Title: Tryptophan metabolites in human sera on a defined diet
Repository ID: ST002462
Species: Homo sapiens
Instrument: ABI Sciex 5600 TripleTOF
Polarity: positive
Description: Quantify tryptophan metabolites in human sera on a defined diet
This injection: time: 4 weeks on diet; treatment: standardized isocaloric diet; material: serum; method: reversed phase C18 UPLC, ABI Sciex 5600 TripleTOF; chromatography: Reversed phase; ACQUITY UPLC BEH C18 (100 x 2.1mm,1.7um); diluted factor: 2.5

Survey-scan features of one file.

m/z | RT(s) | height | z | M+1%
223.162 | 209 | 4.2e1 | - | -
207.197 | 209 | 3.7e1 | - | -
371.144 | 212 | 1.8e2 | - | -
391.335 | 212 | 1.8e2 | - | -
313.178 | 212 | 1.3e2 | - | -
218.129 | 212 | 1.0e2 | - | -
197.937 | 212 | 1.0e2 | - | -
268.995 | 212 | 7.5e1 | - | -
211.130 | 212 | 7.2e1 | - | -
169.115 | 212 | 6.7e1 | - | -
141.081 | 212 | 6.3e1 | - | -
227.962 | 212 | 6.1e1 | - | -
182.979 | 212 | 5.6e1 | - | -
132.978 | 212 | 5.6e1 | - | -
168.119 | 212 | 4.4e1 | - | -
164.935 | 212 | 3.7e1 | - | -
132.114 | 214 | 1.4e2 | - | -
200.148 | 214 | 1.0e2 | - | -
241.909 | 214 | 7.5e1 | - | -
255.259 | 214 | 5.9e1 | - | -
158.167 | 214 | 5.1e1 | - | -
172.148 | 214 | 4.6e1 | - | -
81.944 | 214 | 4.4e1 | - | -
71.934 | 216 | 2.2e2 | - | -
327.118 | 219 | 1.5e2 | - | -
126.981 | 219 | 1.5e2 | - | -
229.170 | 219 | 1.1e2 | - | -
137.076 | 219 | 8.2e1 | - | -
97.109 | 219 | 4.6e1 | - | -
84.003 | 221 | 1.0e2 | - | -
155.018 | 221 | 7.0e1 | - | -
128.118 | 221 | 4.0e1 | - | -
187.078 | 223 | 4.6e2 | - | -
149.037 | 223 | 3.7e2 | - | -
130.061 | 223 | 3.5e2 | - | -
225.280 | 223 | 3.3e2 | - | -
128.962 | 223 | 3.1e2 | - | -
223.132 | 223 | 2.4e2 | - | -
132.076 | 223 | 2.3e2 | - | -
98.991 | 223 | 2.0e2 | - | -
100.083 | 223 | 2.0e2 | - | -
140.976 | 223 | 1.9e2 | - | -
351.345 | 223 | 1.8e2 | - | -
182.102 | 223 | 1.5e2 | - | -
143.120 | 223 | 1.4e2 | - | -
107.058 | 223 | 1.4e2 | - | -
335.163 | 223 | 1.3e2 | - | -
107.959 | 223 | 1.3e2 | - | -
253.207 | 223 | 1.0e2 | - | -
199.189 | 223 | 9.2e1 | - | -
104.079 | 223 | 9.2e1 | - | -
103.965 | 223 | 8.3e1 | - | -
154.101 | 223 | 8.1e1 | - | -
118.950 | 223 | 8.0e1 | - | -
95.057 | 223 | 8.0e1 | - | -
101.068 | 223 | 4.9e1 | - | -
284.238 | 226 | 6.9e2 | - | -
132.113 | 226 | 3.9e2 | - | -
195.933 | 226 | 3.6e2 | - | -
156.981 | 226 | 2.2e2 | - | -
212.996 | 226 | 2.2e2 | - | -
91.061 | 226 | 1.5e2 | - | -
258.126 | 226 | 1.1e2 | - | -
279.189 | 226 | 1.1e2 | - | -
193.141 | 226 | 9.5e1 | - | -
74.065 | 226 | 7.2e1 | - | -
133.041 | 226 | 6.6e1 | - | -
109.038 | 226 | 6.3e1 | - | -
268.134 | 226 | 5.9e1 | - | -
72.085 | 226 | 5.8e1 | - | -
149.073 | 226 | 5.0e1 | - | -
75.950 | 226 | 4.5e1 | - | -
111.088 | 226 | 4.1e1 | - | -
242.284 | 226 | 3.7e1 | - | -
465.498 | 228 | 2.6e2 | - | -
84.050 | 228 | 2.2e2 | - | -
123.128 | 228 | 1.8e2 | - | -
102.099 | 228 | 1.4e2 | - | -
153.141 | 228 | 1.3e2 | - | -
115.096 | 228 | 1.3e2 | - | -
115.948 | 228 | 1.2e2 | - | -
145.079 | 228 | 1.1e2 | - | -
288.934 | 228 | 9.9e1 | - | -
197.933 | 228 | 7.3e1 | - | -
121.111 | 228 | 5.2e1 | - | -
163.091 | 230 | 5.0e2 | - | -
177.108 | 230 | 3.0e2 | - | -
153.105 | 230 | 2.3e2 | - | -
186.130 | 230 | 9.3e1 | - | -
140.084 | 230 | 7.1e1 | - | -
79.005 | 230 | 4.2e1 | - | -
241.279 | 232 | 3.8e2 | - | -
61.043 | 232 | 3.5e2 | - | -
236.967 | 232 | 3.3e2 | - | -
194.136 | 232 | 3.3e2 | - | -
94.973 | 232 | 3.1e2 | - | -
139.088 | 232 | 2.6e2 | - | -
151.126 | 232 | 2.4e2 | - | -
139.052 | 232 | 2.2e2 | - | -
371.359 | 232 | 2.2e2 | - | -
